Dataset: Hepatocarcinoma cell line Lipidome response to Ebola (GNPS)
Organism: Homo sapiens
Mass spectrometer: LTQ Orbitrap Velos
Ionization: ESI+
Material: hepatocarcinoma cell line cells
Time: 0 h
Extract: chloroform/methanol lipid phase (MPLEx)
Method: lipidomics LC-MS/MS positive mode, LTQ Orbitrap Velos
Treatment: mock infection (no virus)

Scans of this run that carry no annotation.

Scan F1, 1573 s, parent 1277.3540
Mass:
147.0652 149.0449 167.0556 207.0327 209.0120 221.0845 222.0839 225.0432 226.0430 227.0406 239.0950 266.9994 281.0514 282.0535 283.0488 285.0106 286.0112 287.0066 299.0623 300.0627 326.9625 341.0179 342.0172 343.0183 344.9757 355.0708 356.0706 357.0672 359.0290 360.0312 361.0250 400.9853 401.9887 415.0349 416.0313 460.9539
rel. int.:
11 84 16 18 9 100 11 78 15 11 24 14 71 17 12 55 15 9 76 17 9 57 16 11 16 55 22 20 53 22 11 20 8 16 8 8

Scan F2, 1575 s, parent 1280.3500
Mass:
269.1512 281.1633 282.1916 283.1665 284.1890 285.1334 300.1545 301.1414 325.0491 327.0551 328.1188 341.1362 342.1227 343.0836 344.0787 345.0435 355.0779 356.2004 357.1399 358.1908 359.0769 361.1458 370.3341 417.1376 429.1112 430.2335 431.1506 432.1170 503.2715 504.2491 505.1552 506.1335 507.0820 1246.6783 1262.3507 1263.3567
rel. int.:
7 34 33 14 12 17 8 14 16 18 7 37 21 23 10 8 100 62 74 17 12 11 6 11 57 54 57 26 38 27 42 29 12 7 13 18

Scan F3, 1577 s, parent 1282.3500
Mass:
281.0880 282.1247 283.0515 285.0759 285.9797 326.9435 328.1998 329.0968 341.0584 342.1650 342.9762 344.1753 355.0259 356.1520 357.0989 358.1978 359.1302 359.9782 361.0443 416.2917 429.1205 430.1056 431.0624 432.1492 433.1609 503.2061 504.1660 505.1235 506.1467 507.2489 579.3831 1245.4656 1246.1984 1248.9948 1264.6047 1265.6460
rel. int.:
29 22 42 15 14 23 9 15 32 27 24 11 75 78 100 43 36 10 19 11 42 58 95 82 43 11 21 82 37 29 11 11 10 11 16 27

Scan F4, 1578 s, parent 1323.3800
Mass:
357.2237 415.2596 624.8539 640.6439 651.5563 677.6553 722.2964 802.9409 864.8954 887.8893 906.7761 1011.2283 1033.5642 1037.7260 1039.9783 1093.2820 1141.9462 1163.3145 1183.7009 1191.0175 1222.3063 1233.2488 1239.3833 1251.1748 1261.8833 1262.9054 1263.9116 1265.3009 1266.4187 1269.5453 1279.1505 1281.9017 1286.7579 1304.9435 1305.6952 1314.3196
rel. int.:
16 34 20 15 18 13 18 19 24 21 14 17 16 13 23 33 30 17 22 17 27 18 17 19 19 49 20 16 17 25 21 32 18 45 100 34

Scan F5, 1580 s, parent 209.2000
Mass:
149.0786 167.0263 191.0677
rel. int.:
100 49 72

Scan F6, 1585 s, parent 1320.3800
Mass:
441.2074 524.7592 649.4813 835.9180 837.8778 847.7691 899.6658 952.6619 985.0509 1059.8828 1063.6799 1115.9912 1118.1323 1134.5028 1172.4091 1182.0629 1188.3030 1198.1497 1201.2555 1214.0111 1232.0829 1233.3871 1260.0588 1261.0461 1263.3927 1266.1531 1269.7991 1270.7915 1276.2942 1278.5496 1283.6418 1285.7220 1292.3088 1301.9587 1302.9458 1310.4825
rel. int.:
13 25 18 18 21 26 14 22 22 13 20 22 32 18 14 25 19 37 21 15 14 30 53 33 36 27 32 18 18 20 17 24 16 100 46 34

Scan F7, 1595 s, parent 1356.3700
Mass:
281.0299 282.1364 283.0543 325.0370 326.1061 327.1768 341.0803 342.2148 343.1061 344.0848 345.0277 355.2249 356.1747 357.0881 358.1104 359.1112 360.0904 361.1179 385.9163 415.0939 416.1633 417.1199 429.0802 430.1697 431.1516 432.2447 433.1107 503.2863 504.1871 505.0915 506.1356 507.2366 580.2463 1301.8768 1338.6052 1339.5374
rel. int.:
17 13 21 17 13 19 36 33 37 13 15 57 52 76 51 34 17 31 8 26 11 16 42 49 100 61 48 20 29 24 38 28 9 9 11 19

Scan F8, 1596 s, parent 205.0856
Mass:
100.0788 101.0650 135.0779 145.9949 159.1164 163.1126 177.0894 205.0867
rel. int.:
15 20 18 15 22 31 28 100

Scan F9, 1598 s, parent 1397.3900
Mass:
437.4293 547.7089 554.5498 613.0542 625.2972 655.0897 707.7335 757.8579 817.8607 822.7495 875.9337 914.6560 961.0172 997.0283 1052.2032 1096.4943 1129.7648 1145.0874 1151.5442 1198.1832 1221.2677 1265.1240 1285.3586 1310.3680 1333.8636 1337.3971 1338.5107 1339.6090 1340.3136 1353.6981 1355.9528 1364.7804 1371.9590 1378.2267 1379.3890 1380.0149
rel. int.:
48 34 84 39 49 40 40 44 69 38 65 57 36 61 36 38 41 100 34 36 48 59 36 86 90 71 55 40 33 57 41 60 32 54 76 61

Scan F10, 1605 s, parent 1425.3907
Mass:
147.0657 149.0448 167.0559 207.0326 209.0114 221.0845 222.0851 225.0431 226.0434 239.0950 240.0965 265.0198 266.9989 268.9792 281.0510 282.0511 283.0301 285.0096 286.0082 299.0617 300.0623 324.9864 326.9663 341.0177 342.0179 344.9752 355.0703 356.0699 359.0283 360.0284 400.9850 401.9858 415.0370 418.9935 429.0918 460.9481
rel. int.:
16 95 15 23 13 100 16 98 14 42 7 9 27 9 90 21 9 61 10 81 19 9 15 73 21 26 56 23 64 21 26 10 23 11 8 7

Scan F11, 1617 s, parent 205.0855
Mass:
93.9845 143.1323 159.1175 177.0932 193.9346 205.0866
rel. int.:
21 22 33 31 24 100

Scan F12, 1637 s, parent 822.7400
Mass:
521.5952 522.5883 523.5823 547.6325 548.6116 549.5965 550.6362 551.5937 575.5842 576.6132 577.6078 578.6480 579.6160 805.8372
rel. int.:
12 38 37 10 32 70 96 100 4 22 30 8 9 31
